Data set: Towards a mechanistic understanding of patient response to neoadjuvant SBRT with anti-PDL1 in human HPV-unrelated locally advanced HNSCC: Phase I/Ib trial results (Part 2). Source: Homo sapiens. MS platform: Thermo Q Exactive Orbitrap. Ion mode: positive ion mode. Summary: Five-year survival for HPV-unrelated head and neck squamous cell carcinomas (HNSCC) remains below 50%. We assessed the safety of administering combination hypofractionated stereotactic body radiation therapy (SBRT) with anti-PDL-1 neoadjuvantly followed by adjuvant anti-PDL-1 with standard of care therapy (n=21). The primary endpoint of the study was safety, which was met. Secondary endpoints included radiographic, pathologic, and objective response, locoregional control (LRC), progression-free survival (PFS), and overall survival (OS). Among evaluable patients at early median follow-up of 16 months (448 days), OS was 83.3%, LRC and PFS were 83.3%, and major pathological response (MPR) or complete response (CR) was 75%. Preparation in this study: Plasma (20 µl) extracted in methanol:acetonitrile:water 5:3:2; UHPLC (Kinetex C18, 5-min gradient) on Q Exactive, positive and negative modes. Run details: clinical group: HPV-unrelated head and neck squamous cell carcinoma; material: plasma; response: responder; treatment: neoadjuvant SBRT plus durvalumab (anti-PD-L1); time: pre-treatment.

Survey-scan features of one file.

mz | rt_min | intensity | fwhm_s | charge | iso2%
115.954 | 1.49 | 6.0e4 | 45 | - | -
155.994 | 1.49 | 5.2e4 | 16 | - | -
235.169 | 1.49 | 2.7e4 | 16 | - | -
101.073 | 1.50 | 4.3e4 | 8 | - | -
176.128 | 1.50 | 3.7e4 | 6 | - | -
91.507 | 1.50 | 3.6e4 | 4 | - | -
306.891 | 1.50 | 3.4e4 | 9 | - | -
321.884 | 1.50 | 2.9e4 | 7 | - | -
137.096 | 1.50 | 2.8e4 | 4 | - | -
209.092 | 1.50 | 8.1e4 | 8 | - | -
148.097 | 1.50 | 6.6e4 | 18 | - | -
141.102 | 1.50 | 5.3e4 | 20 | - | -
317.084 | 1.50 | 3.1e4 | 4 | - | -
77.999 | 1.50 | 3.0e4 | 3 | - | -
139.087 | 1.51 | 3.2e4 | 12 | - | -
145.960 | 1.51 | 3.7e4 | 39 | - | -
127.087 | 1.51 | 3.3e4 | 8 | - | -
99.014 | 1.52 | 6.1e4 | 5 | - | -
157.086 | 1.52 | 3.6e4 | 4 | - | -
445.968 | 1.52 | 2.6e4 | 5 | - | -
177.956 | 1.53 | 3.1e4 | 4 | - | -
86.096 | 1.53 | 2.4e5 | 16 | - | -
122.547 | 1.53 | 7.0e4 | 3 | - | -
249.943 | 1.53 | 3.2e4 | 4 | - | -
170.949 | 1.53 | 3.2e4 | 5 | - | -
403.967 | 1.53 | 2.9e4 | 2 | - | -
114.965 | 1.53 | 2.8e4 | 13 | - | -
133.530 | 1.53 | 2.7e4 | 3 | - | -
113.518 | 1.53 | 2.5e4 | 2 | - | -
217.107 | 1.54 | 1.9e5 | 60 | - | -
182.029 | 1.54 | 1.9e5 | 15 | - | -
151.941 | 1.54 | 1.6e5 | 48 | - | -
125.107 | 1.54 | 1.5e5 | 17 | - | -
199.001 | 1.54 | 1.1e5 | 45 | - | -
193.965 | 1.54 | 9.2e4 | 31 | - | -
210.024 | 1.54 | 7.8e4 | 17 | - | -
162.149 | 1.54 | 7.4e4 | 13 | - | -
155.974 | 1.54 | 7.2e4 | 38 | - | -
117.102 | 1.54 | 6.6e4 | 17 | - | -
323.885 | 1.54 | 6.5e4 | 31 | - | -
194.096 | 1.54 | 5.4e4 | 28 | - | -
127.075 | 1.54 | 5.3e4 | 14 | - | -
159.113 | 1.54 | 4.4e4 | 11 | - | -
238.952 | 1.54 | 4.2e4 | 10 | - | -
197.992 | 1.54 | 4.2e4 | 22 | - | -
311.895 | 1.54 | 4.2e4 | 29 | - | -
157.974 | 1.54 | 4.0e4 | 14 | - | -
118.065 | 1.54 | 3.7e4 | 17 | - | -
103.054 | 1.54 | 3.5e4 | 6 | - | -
359.007 | 1.54 | 3.4e4 | 2 | - | -
195.962 | 1.54 | 3.3e4 | 5 | - | -
293.910 | 1.54 | 3.2e4 | 8 | - | -
114.066 | 1.54 | 3.2e4 | 10 | - | -
126.055 | 1.54 | 3.2e4 | 8 | - | -
139.112 | 1.54 | 3.0e4 | 8 | - | -
97.065 | 1.54 | 2.9e4 | 3 | - | -
137.079 | 1.54 | 2.8e4 | 6 | - | -
172.985 | 1.54 | 2.8e4 | 3 | - | -
104.107 | 1.54 | 2.8e5 | 13 | - | -
143.118 | 1.54 | 8.6e4 | 14 | - | -
144.138 | 1.54 | 7.9e4 | 17 | - | -
201.976 | 1.54 | 5.3e4 | 25 | - | -
187.981 | 1.54 | 2.7e4 | 5 | - | -
173.081 | 1.55 | 4.7e4 | 46 | - | -
223.096 | 1.55 | 3.8e4 | 8 | - | -
326.937 | 1.55 | 3.4e4 | 5 | - | -
163.970 | 1.55 | 3.1e4 | 3 | - | -
169.097 | 1.55 | 3.0e4 | 8 | - | -
289.889 | 1.55 | 3.0e4 | 3 | - | -
193.989 | 1.56 | 3.0e4 | 4 | - | -
181.122 | 1.57 | 2.6e4 | 2 | - | -
143.959 | 1.57 | 3.2e5 | 54 | - | -
224.076 | 1.57 | 2.1e5 | 13 | - | -
252.071 | 1.57 | 1.7e5 | 18 | - | -
99.014 | 1.57 | 6.1e4 | 5 | - | -
199.144 | 1.57 | 5.3e4 | 11 | - | -
229.055 | 1.57 | 4.1e4 | 13 | - | -
132.048 | 1.57 | 4.0e4 | 42 | - | -
228.232 | 1.57 | 3.9e4 | 25 | - | -
77.999 | 1.57 | 3.2e4 | 2 | - | -
101.096 | 1.57 | 3.2e4 | 13 | - | -
75.935 | 1.57 | 3.1e4 | 10 | - | -
331.054 | 1.57 | 3.1e4 | 3 | - | -
195.138 | 1.57 | 2.8e4 | 10 | - | -
490.958 | 1.57 | 2.5e4 | 4 | - | -
221.993 | 1.57 | 2.4e4 | 5 | - | -
155.933 | 1.58 | 2.3e4 | 3 | - | -
266.122 | 1.58 | 4.2e4 | 11 | - | -
107.019 | 1.58 | 2.9e4 | 7 | - | -
237.020 | 1.59 | 2.8e4 | 2 | - | -
134.928 | 1.60 | 1.2e5 | 46 | - | -
379.990 | 1.60 | 4.4e4 | 12 | - | -
99.092 | 1.60 | 3.3e4 | 4 | - | -
151.075 | 1.60 | 2.6e4 | 6 | - | -
169.997 | 1.60 | 2.6e4 | 5 | - | -
145.954 | 1.61 | 1.3e5 | 54 | - | -
122.058 | 1.61 | 5.9e4 | 14 | - | -
204.989 | 1.61 | 4.5e4 | 37 | - | -
158.118 | 1.61 | 4.3e4 | 14 | - | -
162.112 | 1.61 | 4.0e4 | 10 | - | -
